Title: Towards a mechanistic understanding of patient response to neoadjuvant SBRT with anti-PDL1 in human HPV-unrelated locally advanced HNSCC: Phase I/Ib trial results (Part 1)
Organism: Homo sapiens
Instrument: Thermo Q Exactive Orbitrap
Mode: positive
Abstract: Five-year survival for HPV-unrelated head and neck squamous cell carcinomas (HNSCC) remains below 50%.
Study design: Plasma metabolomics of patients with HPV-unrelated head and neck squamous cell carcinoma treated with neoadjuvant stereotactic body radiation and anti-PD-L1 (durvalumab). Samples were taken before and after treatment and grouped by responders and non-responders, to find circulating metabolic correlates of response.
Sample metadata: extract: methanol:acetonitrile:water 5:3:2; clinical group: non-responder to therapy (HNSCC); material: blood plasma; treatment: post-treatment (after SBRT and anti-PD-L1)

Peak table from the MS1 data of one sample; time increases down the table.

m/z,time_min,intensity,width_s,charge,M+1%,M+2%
212.092,1.51,2.5e4,2,-,-,-
149.045,1.53,1.2e5,62,-,-,-
129.102,1.53,2.1e4,9,-,-,-
186.956,1.53,1.7e5,43,-,-,-
480.157,1.53,1.6e5,64,-,-,-
434.169,1.53,1.4e5,14,1,30,-
176.972,1.53,1.4e5,39,-,-,-
171.993,1.53,1.4e5,44,-,-,-
221.051,1.53,1.1e5,11,-,-,-
137.987,1.53,1.1e5,23,-,-,-
263.087,1.53,9.8e4,16,-,-,-
148.977,1.53,9.4e4,44,-,-,-
324.217,1.53,8.5e4,49,-,-,-
70.013,1.53,6.9e4,54,-,-,-
130.967,1.53,6.9e4,38,-,-,-
482.154,1.53,4.5e4,16,-,-,-
406.138,1.53,3.3e4,12,-,-,-
159.101,1.53,3.0e4,13,-,-,-
241.179,1.53,3.0e4,17,-,-,-
261.039,1.54,5.5e4,9,-,-,-
113.108,1.54,3.1e4,4,-,-,-
162.998,1.54,2.9e4,14,-,-,-
164.067,1.54,2.7e4,5,-,-,-
181.988,1.54,2.6e4,15,-,-,-
299.258,1.55,4.2e4,57,-,-,-
289.007,1.55,3.5e4,9,-,-,-
75.045,1.55,2.8e4,11,-,-,-
200.201,1.55,2.8e4,4,-,-,-
201.148,1.55,2.8e4,32,-,-,-
165.091,1.55,2.5e4,10,-,-,-
139.982,1.56,1.3e5,31,-,-,-
464.131,1.56,1.1e5,66,-,-,-
244.014,1.56,9.1e4,12,-,-,-
156.042,1.56,8.8e4,12,-,-,-
215.043,1.56,4.7e4,9,-,-,-
187.133,1.56,3.9e4,57,-,-,-
309.986,1.56,3.8e4,8,-,-,-
230.982,1.56,3.3e4,13,-,-,-
544.071,1.56,3.1e4,8,-,-,-
185.092,1.56,2.9e4,4,-,-,-
305.030,1.56,2.9e4,8,-,-,-
613.163,1.56,2.6e4,6,-,-,-
323.980,1.56,1.0e5,14,-,-,-
216.048,1.56,3.9e4,5,-,-,-
306.014,1.56,3.7e4,11,-,-,-
116.043,1.56,3.6e4,23,-,-,-
520.139,1.56,3.5e4,31,-,-,-
133.101,1.56,3.1e4,6,-,-,-
256.060,1.56,3.0e4,3,-,-,-
100.012,1.56,3.0e4,3,-,-,-
112.062,1.56,2.7e4,18,-,-,-
171.076,1.56,2.6e4,10,-,-,-
269.247,1.56,2.3e4,3,-,-,-
667.176,1.57,3.7e4,3,-,-,-
242.982,1.57,2.5e4,3,-,-,-
237.221,1.58,2.5e4,3,-,-,-
193.122,1.58,2.9e4,4,-,-,-
150.055,1.58,2.7e4,5,-,-,-
286.008,1.59,2.5e4,3,-,-,-
150.077,1.60,2.7e4,3,-,-,-
174.076,1.60,2.4e4,4,-,-,-
211.169,1.61,3.3e4,38,-,-,-
201.076,1.61,3.1e4,3,-,-,-
199.988,1.63,2.6e5,46,-,-,-
257.074,1.63,2.0e5,13,-,-,-
227.983,1.63,5.2e4,25,-,-,-
382.989,1.63,4.1e4,10,-,-,-
187.000,1.63,3.9e4,12,-,-,-
325.977,1.63,3.6e4,7,-,-,-
210.061,1.63,3.4e4,3,-,-,-
106.050,1.63,2.9e4,2,-,-,-
117.074,1.63,2.6e4,2,-,-,-
253.216,1.63,2.3e4,2,-,-,-
212.091,1.63,2.2e4,4,-,-,-
121.040,1.66,6.2e4,7,-,-,-
197.117,1.66,2.3e4,6,-,-,-
367.991,1.66,2.3e5,17,-,-,-
363.035,1.66,8.5e4,14,-,-,-
215.016,1.66,3.9e4,5,-,-,-
181.988,1.66,3.7e4,3,-,-,-
140.082,1.66,3.4e4,3,-,-,-
227.164,1.66,3.2e4,38,-,-,-
89.072,1.66,3.0e4,6,-,-,-
237.221,1.66,2.4e4,2,-,-,-
207.032,1.67,3.7e4,59,-,-,-
520.139,1.67,2.9e4,3,-,-,-
594.157,1.67,2.7e4,3,-,-,-
145.041,1.67,2.4e4,2,-,-,-
129.102,1.68,1.0e5,2,-,-,-
141.066,1.68,5.5e4,18,-,-,-
126.066,1.68,4.2e4,2,-,-,-
513.094,1.68,3.6e4,5,-,-,-
182.058,1.68,3.3e4,30,-,-,-
337.014,1.69,2.1e5,7,-,-,-
522.089,1.69,1.9e5,14,1,23,-
224.063,1.69,1.8e5,67,-,-,-
233.077,1.69,1.1e5,7,-,-,-
656.225,1.69,9.6e4,7,-,-,-
298.082,1.69,8.5e4,65,-,-,-
393.002,1.69,6.3e4,6,-,-,-
208.133,1.69,5.0e4,2,-,-,-
235.133,1.69,4.9e4,53,-,-,-
168.123,1.69,4.5e4,18,-,-,-
222.112,1.69,3.6e4,7,-,-,-
202.107,1.69,3.2e4,12,-,-,-
150.077,1.69,3.2e4,1,-,-,-
667.175,1.69,3.0e4,3,-,-,-
469.177,1.69,6.5e4,6,-,-,-
373.016,1.69,6.4e4,7,-,-,-
175.031,1.69,5.5e4,7,-,-,-
213.148,1.69,4.3e4,41,-,-,-
406.138,1.69,3.8e4,4,-,-,-
297.242,1.69,3.4e4,39,-,-,-
221.117,1.69,3.3e4,8,-,-,-
232.154,1.70,1.8e5,3,-,-,-
355.025,1.70,6.7e4,9,-,-,-
101.035,1.70,3.9e4,2,-,-,-
621.444,1.70,9.4e4,1,-,-,-
120.081,1.70,8.1e4,4,-,-,-
122.097,1.70,4.8e4,6,-,-,-
88.040,1.71,2.6e5,17,-,-,-
111.021,1.71,2.3e5,55,-,-,-
166.086,1.71,2.2e5,4,-,-,-
240.180,1.71,1.6e5,4,-,-,-
146.117,1.71,1.2e5,9,-,-,-
100.113,1.71,1.2e5,5,-,-,-
126.092,1.71,8.3e4,3,-,-,-
217.105,1.71,7.4e4,2,-,-,-
192.138,1.71,6.7e4,2,-,-,-
111.520,1.71,6.7e4,8,-,-,-
133.086,1.71,5.7e4,7,-,-,-
539.146,1.71,2.8e4,5,-,-,-
95.061,1.71,7.1e4,7,-,-,-
73.533,1.71,6.9e4,5,-,-,-
127.112,1.71,4.8e4,7,-,-,-
125.107,1.71,4.0e4,1,-,-,-
140.034,1.71,3.9e4,49,-,-,-
227.079,1.72,2.7e5,1,-,-,-
219.043,1.72,2.6e5,2,-,-,-
150.128,1.72,7.7e4,3,-,-,-
285.040,1.72,5.5e4,10,-,-,-
203.081,1.72,4.0e4,1,-,-,-
550.099,1.73,2.1e5,1,-,-,-
206.095,1.73,1.4e5,1,-,-,-
186.539,1.73,1.4e5,6,-,-,-
170.060,1.73,1.2e5,2,-,-,-
115.055,1.73,9.3e4,1,-,-,-
191.103,1.73,9.0e4,7,-,-,-
94.546,1.73,8.8e4,4,-,-,-
236.149,1.73,8.3e4,19,-,-,-
657.226,1.73,6.4e4,8,-,-,-
165.091,1.73,4.6e4,2,-,-,-
88.113,1.73,4.5e4,8,-,-,-
133.097,1.73,4.2e4,15,-,-,-
283.175,1.73,2.6e5,2,-,-,-
195.113,1.73,2.4e5,2,-,-,-
406.233,1.73,2.2e5,1,-,-,-
123.041,1.73,1.9e5,10,-,-,-
178.134,1.73,1.9e5,1,-,-,-
331.054,1.73,1.7e5,7,-,-,-
508.188,1.73,1.7e5,10,1,49,31
179.091,1.73,1.7e5,17,-,-,-
160.080,1.73,1.3e5,7,-,-,-
127.050,1.73,9.7e4,11,-,-,-
72.045,1.73,9.5e4,14,-,-,-
369.025,1.73,9.0e4,8,-,-,-
140.071,1.73,8.3e4,4,-,-,-
196.154,1.73,7.9e4,6,-,-,-
249.054,1.73,7.1e4,2,-,-,-
156.991,1.73,6.8e4,8,-,-,-
302.175,1.73,5.8e4,1,-,-,-
116.053,1.73,5.5e4,16,-,-,-
214.122,1.73,5.5e4,5,-,-,-
158.037,1.73,5.5e4,3,-,-,-
123.117,1.73,4.5e4,64,-,-,-
248.022,1.73,4.5e4,1,-,-,-
166.026,1.73,4.4e4,7,-,-,-
144.138,1.73,4.3e4,2,-,-,-
199.133,1.73,4.3e4,7,-,-,-
136.112,1.73,3.9e4,2,-,-,-
124.059,1.73,3.8e4,7,-,-,-
169.097,1.73,3.8e4,5,-,-,-
213.123,1.73,3.7e4,3,-,-,-
97.065,1.73,3.5e4,25,-,-,-
150.091,1.73,3.5e4,10,-,-,-
329.030,1.74,2.5e5,7,-,-,-
344.014,1.74,2.5e5,10,-,-,-
638.099,1.74,2.2e5,5,1,22,-
317.056,1.74,2.2e5,7,-,-,-
129.055,1.74,2.1e5,18,-,-,-
304.175,1.74,2.1e5,7,-,-,-
582.207,1.74,2.0e5,6,1,49,35
147.076,1.74,2.0e5,18,-,-,-
302.019,1.74,2.0e5,10,-,-,-
355.070,1.74,1.8e5,9,1,32,-
176.055,1.74,1.8e5,15,-,-,-
217.082,1.74,1.8e5,11,-,-,-
219.123,1.74,1.7e5,48,-,-,-
223.988,1.74,1.5e5,8,-,-,-
337.061,1.74,1.3e5,8,-,-,-
